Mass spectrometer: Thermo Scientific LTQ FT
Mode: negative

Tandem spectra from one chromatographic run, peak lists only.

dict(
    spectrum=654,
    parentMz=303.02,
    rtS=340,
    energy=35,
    mz=[284.09,242.11,133.08,131.95,114.89],
    intensity=[14,30,36,999,24]
)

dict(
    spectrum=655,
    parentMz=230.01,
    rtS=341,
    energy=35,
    mz=[145.04,133.02,131.94,96.89],
    intensity=[45,31,999,52]
)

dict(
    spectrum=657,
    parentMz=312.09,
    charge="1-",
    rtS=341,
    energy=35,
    mz=[145.04,131.91,130.98],
    intensity=[13,999,80]
)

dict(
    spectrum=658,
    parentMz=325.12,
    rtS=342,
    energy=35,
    mz=[144.95,126.97],
    intensity=[999,47]
)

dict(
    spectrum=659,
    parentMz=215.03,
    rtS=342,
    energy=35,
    mz=[180.05,179.03,160.99,146.11,142.94,139.95,133.06,131.99,130.99,125.25,112.68,96.94,88.95],
    intensity=[108,999,165,26,78,118,35,182,98,40,20,46,109]
)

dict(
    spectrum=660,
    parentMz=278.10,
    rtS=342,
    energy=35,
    mz=[238.95,145.00,131.93,131.08,96.82],
    intensity=[15,40,43,48,999]
)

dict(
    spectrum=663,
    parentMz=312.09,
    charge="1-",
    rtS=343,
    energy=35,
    mz=[131.91,130.96,115.01],
    intensity=[999,48,12]
)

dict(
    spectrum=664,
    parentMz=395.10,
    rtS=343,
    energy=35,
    mz=[395.25,377.02,376.04,365.13,356.58,323.13,306.02,305.16,304.01,296.89,295.76,276.72,261.26,258.89,213.81,210.30,205.03,194.87,185.85,169.84,145.96,145.03],
    intensity=[116,127,68,104,131,77,99,95,72,215,55,69,169,359,51,61,90,98,120,64,45,999]
)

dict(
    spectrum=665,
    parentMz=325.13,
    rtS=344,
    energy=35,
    mz=[145.00,127.04],
    intensity=[999,49]
)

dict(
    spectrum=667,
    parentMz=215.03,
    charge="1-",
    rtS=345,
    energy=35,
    mz=[179.92,178.98,161.08,143.03,118.89],
    intensity=[12,999,71,17,87]
)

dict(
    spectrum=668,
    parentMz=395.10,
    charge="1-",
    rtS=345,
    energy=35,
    mz=[378.22,351.40,335.17,321.51,304.84,295.98,292.23,275.12,258.93,239.44,215.77,211.94,195.01,176.94,146.04],
    intensity=[137,207,240,304,154,999,223,343,952,191,293,191,477,349,778]
)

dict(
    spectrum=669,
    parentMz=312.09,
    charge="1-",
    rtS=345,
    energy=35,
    mz=[294.07,178.99,131.99,131.18,114.93],
    intensity=[13,10,999,99,11]
)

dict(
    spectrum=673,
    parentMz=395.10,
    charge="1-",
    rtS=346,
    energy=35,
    mz=[377.06,375.91,362.18,359.88,322.87,306.06,305.25,297.95,296.40,291.17,275.04,274.10,272.27,271.06,258.87,235.10,215.08,214.02,195.14,146.14],
    intensity=[65,102,26,46,23,42,37,82,41,43,125,45,32,40,38,37,999,25,37,31]
)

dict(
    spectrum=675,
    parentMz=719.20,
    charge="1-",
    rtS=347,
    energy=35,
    mz=[377.01,340.97],
    intensity=[999,98]
)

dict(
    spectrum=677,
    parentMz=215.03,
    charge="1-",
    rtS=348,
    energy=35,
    mz=[180.01,178.93,160.93,143.08,130.95,124.98,118.95],
    intensity=[96,999,48,41,11,10,21]
)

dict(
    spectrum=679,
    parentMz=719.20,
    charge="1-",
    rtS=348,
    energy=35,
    mz=[377.10,341.03],
    intensity=[999,94]
)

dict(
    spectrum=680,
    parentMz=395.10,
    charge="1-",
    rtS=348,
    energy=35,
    mz=[377.41,365.11,359.04,356.88,349.97,333.02,315.23,303.84,302.15,291.19,274.79,259.78,258.87,250.13,232.84,215.03,212.90,191.06,176.94],
    intensity=[177,143,68,81,79,75,37,88,45,73,119,74,99,62,62,999,40,53,48]
)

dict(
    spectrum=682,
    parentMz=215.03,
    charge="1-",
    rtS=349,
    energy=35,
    mz=[179.99,178.88,161.00,142.84,130.90,118.95],
    intensity=[45,999,53,21,11,13]
)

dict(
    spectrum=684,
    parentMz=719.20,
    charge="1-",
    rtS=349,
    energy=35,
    mz=[376.96,341.12],
    intensity=[999,107]
)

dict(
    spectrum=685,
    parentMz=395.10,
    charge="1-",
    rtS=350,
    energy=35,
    mz=[377.04,376.27,366.36,361.19,356.00,334.83,322.75,321.32,306.07,304.16,297.18,291.14,273.30,271.87,267.97,259.16,214.98,211.31,201.93,193.33,172.96,159.03],
    intensity=[237,38,64,47,117,85,218,112,132,42,124,55,64,90,40,115,999,51,66,68,92,64]
)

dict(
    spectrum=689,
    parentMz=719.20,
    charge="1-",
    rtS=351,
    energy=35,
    mz=[377.06,341.16],
    intensity=[999,102]
)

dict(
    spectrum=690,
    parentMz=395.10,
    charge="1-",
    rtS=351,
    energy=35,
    mz=[377.04,357.11,334.30,331.05,305.14,297.05,253.31,214.98,179.13],
    intensity=[16,18,13,13,52,17,11,999,13]
)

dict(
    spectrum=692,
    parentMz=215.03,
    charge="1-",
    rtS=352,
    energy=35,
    mz=[180.05,178.91,161.04,142.91,118.95,113.02],
    intensity=[70,999,43,20,11,12]
)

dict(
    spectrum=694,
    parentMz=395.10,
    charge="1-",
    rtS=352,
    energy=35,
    mz=[377.95,377.10,376.12,374.76,356.98,338.91,306.11,304.75,296.29,287.87,274.90,273.13,271.82,259.01,256.17,254.96,253.07,247.05,231.99,214.94,210.96],
    intensity=[18,21,25,24,13,15,17,27,14,13,24,27,12,10,12,11,12,10,13,999,12]
)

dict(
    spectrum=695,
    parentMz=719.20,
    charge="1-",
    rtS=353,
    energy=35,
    mz=[377.07,341.14],
    intensity=[999,110]
)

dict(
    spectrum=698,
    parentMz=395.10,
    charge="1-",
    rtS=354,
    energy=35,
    mz=[377.79,377.05,376.06,360.09,358.04,305.88,304.89,302.25,296.97,290.92,287.94,275.02,272.98,272.10,260.21,258.39,255.22,254.05,214.96,186.96,185.05,172.01],
    intensity=[171,234,154,96,132,488,999,197,98,96,156,161,114,260,182,188,128,351,379,120,169,150]
)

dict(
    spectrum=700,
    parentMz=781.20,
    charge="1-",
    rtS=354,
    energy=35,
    mz=[439.01],
    intensity=[999]
)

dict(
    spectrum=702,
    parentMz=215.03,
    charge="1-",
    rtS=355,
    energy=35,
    mz=[179.99,178.88,160.98,118.98,89.01],
    intensity=[58,999,48,24,15]
)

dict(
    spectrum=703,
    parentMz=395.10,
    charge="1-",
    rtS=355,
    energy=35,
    mz=[378.13,377.07,365.05,331.75,322.17,321.27,317.78,305.92,305.03,304.06,298.03,288.06,275.73,272.36,267.03,258.98,254.07,252.07,246.93,216.05,215.03,208.94],
    intensity=[102,675,124,322,125,219,120,331,999,112,138,211,138,111,77,538,168,112,360,143,179,154]
)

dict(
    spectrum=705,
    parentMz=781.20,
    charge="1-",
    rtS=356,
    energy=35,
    mz=[438.95,436.85],
    intensity=[999,12]
)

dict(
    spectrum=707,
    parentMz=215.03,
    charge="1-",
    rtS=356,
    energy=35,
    mz=[180.05,178.95,160.97,142.97,88.99],
    intensity=[54,999,62,19,16]
)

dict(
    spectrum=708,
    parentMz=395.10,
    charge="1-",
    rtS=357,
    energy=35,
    mz=[376.93,375.81,332.07,319.41,304.87,304.08,302.27,297.00,296.07,287.03,274.98,273.97,272.12,268.14,259.86,258.89,255.79,254.09,216.08,213.76,210.03,139.75],
    intensity=[80,441,476,82,999,106,102,157,163,178,133,201,257,80,81,393,88,378,137,84,81,73]
)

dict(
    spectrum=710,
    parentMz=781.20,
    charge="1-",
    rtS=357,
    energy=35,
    mz=[681.93,680.92,439.61,438.96,438.05,437.01],
    intensity=[19,24,15,999,26,21]
)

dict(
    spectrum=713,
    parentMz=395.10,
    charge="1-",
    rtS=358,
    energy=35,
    mz=[378.18,376.80,376.00,352.04,350.16,331.92,322.90,306.04,304.95,303.76,274.99,274.01,272.29,259.03,257.13,255.06,254.20,253.03,246.90,245.03,215.06,214.21],
    intensity=[63,446,142,61,75,293,150,166,999,58,280,94,70,559,60,124,186,92,65,149,86,144]
)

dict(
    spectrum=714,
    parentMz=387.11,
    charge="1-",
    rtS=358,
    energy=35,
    mz=[342.11,341.00],
    intensity=[61,999]
)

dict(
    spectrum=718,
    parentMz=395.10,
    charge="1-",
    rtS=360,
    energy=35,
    mz=[378.13,376.87,375.84,360.25,350.41,334.97,330.11,322.02,318.86,306.00,304.94,304.00,296.82,287.06,274.95,274.07,271.97,258.96,254.25,247.14,246.33,214.95],
    intensity=[160,455,584,96,162,199,102,270,115,126,999,220,230,122,255,258,288,668,113,160,341,350]
)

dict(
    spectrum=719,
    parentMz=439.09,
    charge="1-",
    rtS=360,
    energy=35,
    mz=[422.07,421.02,418.95,404.06,400.06,393.33,392.59,386.96,367.81,341.82,341.07,322.35,277.81,276.81,276.02,267.16,258.92],
    intensity=[76,199,12,11,42,20,12,14,17,63,178,11,37,93,12,36,999]
)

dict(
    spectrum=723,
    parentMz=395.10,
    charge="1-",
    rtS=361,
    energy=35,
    mz=[376.88,375.98,335.02,310.95,306.81,306.07,304.98,297.33,296.07,275.03,274.09,272.16,267.04,258.93,256.22,255.08,254.00,246.90,214.99,214.13,190.82,171.83],
    intensity=[327,324,150,102,82,108,999,72,85,89,76,117,105,538,92,85,191,211,81,155,110,78]
)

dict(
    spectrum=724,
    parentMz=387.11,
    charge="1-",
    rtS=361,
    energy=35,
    mz=[342.11,340.98],
    intensity=[64,999]
)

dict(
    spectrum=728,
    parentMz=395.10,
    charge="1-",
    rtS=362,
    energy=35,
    mz=[376.90,375.80,365.09,359.77,357.85,349.16,334.93,333.10,311.05,304.99,303.63,297.89,296.79,274.82,272.10,260.89,259.00,255.04,247.11,231.79,214.98,210.95],
    intensity=[238,173,137,132,126,260,297,141,260,999,107,98,167,368,446,111,911,181,393,148,335,97]
)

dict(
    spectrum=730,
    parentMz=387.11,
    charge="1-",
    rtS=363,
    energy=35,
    mz=[342.10,340.98],
    intensity=[41,999]
)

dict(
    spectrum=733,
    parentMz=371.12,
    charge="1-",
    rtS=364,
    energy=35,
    mz=[190.98],
    intensity=[999]
)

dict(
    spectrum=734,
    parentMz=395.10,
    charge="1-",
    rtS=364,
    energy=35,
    mz=[377.22,376.07,365.04,350.11,334.80,331.84,330.05,322.25,318.83,310.99,306.05,305.06,295.99,275.01,273.06,272.03,267.06,258.95,247.03,245.06,215.09,213.96],
    intensity=[75,110,75,125,102,72,64,249,75,118,262,703,169,187,92,212,67,999,67,64,70,78]
)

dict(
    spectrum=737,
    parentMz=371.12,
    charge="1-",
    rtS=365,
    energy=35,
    mz=[191.01],
    intensity=[999]
)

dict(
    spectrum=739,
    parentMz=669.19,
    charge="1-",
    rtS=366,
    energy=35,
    mz=[652.82,649.65,624.71,564.16,562.89,537.07,536.42,531.84,530.94,528.91,521.95,488.85,487.85,464.69,414.94,395.95,394.66,387.10,346.39,327.05,326.04,223.33],
    intensity=[273,184,158,190,280,164,260,269,450,183,139,601,999,200,326,242,235,184,347,148,342,126]
)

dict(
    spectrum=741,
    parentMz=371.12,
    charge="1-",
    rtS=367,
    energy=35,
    mz=[190.92],
    intensity=[999]
)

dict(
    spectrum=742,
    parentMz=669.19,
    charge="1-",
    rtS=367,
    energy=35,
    mz=[667.48,650.68,648.87,635.98,625.94,621.69,604.71,565.41,554.71,541.19,531.88,531.15,529.78,509.89,508.73,505.01,457.57,394.90,393.63,361.52,327.23,256.82],
    intensity=[161,124,119,266,309,233,186,172,179,208,625,999,186,515,134,192,140,210,247,302,141,389]
)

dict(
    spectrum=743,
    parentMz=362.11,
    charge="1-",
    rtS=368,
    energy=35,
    mz=[343.92,342.94,330.75,324.90,315.70,271.68,264.27,224.86,223.62,212.06,210.88,198.87,191.11,181.81,137.83],
    intensity=[23,13,10,16,119,17,16,197,12,34,999,11,30,205,11]
)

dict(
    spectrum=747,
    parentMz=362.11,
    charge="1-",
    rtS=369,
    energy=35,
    mz=[345.11,344.43,343.79,342.67,330.27,325.54,315.96,314.63,278.06,272.06,260.70,246.81,232.96,226.04,224.97,224.27,210.93,191.08,181.94,181.03,149.05,122.05],
    intensity=[16,24,104,49,32,37,114,47,15,27,19,16,47,20,285,40,999,44,212,19,15,15]
)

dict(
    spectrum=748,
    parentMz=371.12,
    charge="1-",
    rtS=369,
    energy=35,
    mz=[233.82,232.85,190.96],
    intensity=[12,24,999]
)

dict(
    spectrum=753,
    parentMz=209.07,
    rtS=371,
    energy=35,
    mz=[190.99,165.97,163.02,161.93,161.06,159.95,158.91,141.05,129.98,128.88,114.97,110.96,98.90,96.98,86.96,84.91],
    intensity=[64,32,29,14,12,40,552,82,39,999,42,112,58,23,136,96]
)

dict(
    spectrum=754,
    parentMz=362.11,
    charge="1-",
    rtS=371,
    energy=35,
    mz=[344.92,343.93,343.15,325.12,316.99,315.87,314.81,286.00,276.66,260.96,259.90,259.07,241.02,232.78,225.01,224.27,211.93,210.96,203.79,191.02,181.89,180.87],
    intensity=[80,154,201,104,34,115,85,46,76,34,37,36,33,69,396,135,35,999,49,122,340,122]
)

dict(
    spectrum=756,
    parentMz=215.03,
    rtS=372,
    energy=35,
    mz=[196.97,180.04,178.94,160.93,142.99,132.03,130.87,118.87,99.87,88.95],
    intensity=[23,60,999,53,28,12,12,14,11,12]
)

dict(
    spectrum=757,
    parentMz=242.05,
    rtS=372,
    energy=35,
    mz=[225.00,223.88,222.90,212.02,206.81,204.99,198.12,196.93,190.96,182.02,179.13,172.92,157.91,156.97,152.96,147.08,145.01,144.09,142.10,126.93,104.97,96.96],
    intensity=[72,146,52,52,12,52,22,20,13,31,57,16,48,999,29,14,13,14,15,133,28,26]
)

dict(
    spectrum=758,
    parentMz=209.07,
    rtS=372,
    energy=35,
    mz=[191.99,190.93,165.85,165.00,163.03,162.04,159.99,158.94,140.98,129.96,128.87,114.86,110.99,99.02,97.05,88.91,86.94,85.00,70.82],
    intensity=[10,72,14,12,35,16,32,445,114,49,999,46,102,42,24,11,104,92,10]
)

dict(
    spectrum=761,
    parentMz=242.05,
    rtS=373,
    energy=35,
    mz=[225.88,224.94,223.84,222.91,211.90,205.11,198.27,196.87,195.28,190.88,181.94,179.04,170.05,157.97,156.95,152.98,144.96,143.94,142.15,126.96,104.90,96.96],
    intensity=[15,136,199,44,81,55,15,17,15,73,102,126,16,78,999,43,16,97,46,228,128,83]
)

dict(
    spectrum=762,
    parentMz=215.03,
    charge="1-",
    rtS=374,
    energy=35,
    mz=[196.84,180.02,178.93,172.99,161.00,143.06,132.02,130.15,118.94,99.78,88.90],
    intensity=[24,67,999,10,51,32,22,10,22,12,16]
)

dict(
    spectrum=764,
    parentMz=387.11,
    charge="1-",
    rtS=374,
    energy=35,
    mz=[342.12,340.97],
    intensity=[54,999]
)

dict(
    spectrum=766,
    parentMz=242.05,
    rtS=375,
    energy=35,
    mz=[225.06,224.05,223.18,212.00,204.85,199.01,197.96,197.07,190.87,178.91,174.83,172.69,168.01,166.83,158.05,157.03,144.99,144.08,141.85,126.95,104.89,96.91],
    intensity=[74,128,80,75,77,33,28,63,26,74,24,49,26,27,61,999,18,67,47,113,103,56]
)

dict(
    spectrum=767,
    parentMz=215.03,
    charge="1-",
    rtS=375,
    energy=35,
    mz=[197.06,179.96,178.88,173.03,171.93,160.92,142.85,132.18,130.87,118.92,88.95],
    intensity=[25,49,999,52,10,77,26,20,20,14,14]
)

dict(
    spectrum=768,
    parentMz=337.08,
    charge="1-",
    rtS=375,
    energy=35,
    mz=[318.99,278.09,277.00,179.02,175.04,174.00,168.99,156.99,114.98,112.96],
    intensity=[11,120,999,12,22,13,13,160,11,13]
)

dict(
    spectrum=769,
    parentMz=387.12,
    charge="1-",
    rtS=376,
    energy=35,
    mz=[342.15,341.03],
    intensity=[33,999]
)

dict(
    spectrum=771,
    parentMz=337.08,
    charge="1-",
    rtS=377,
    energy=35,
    mz=[319.01,278.02,276.99,174.95,173.94,156.96,113.01],
    intensity=[11,107,999,54,12,130,16]
)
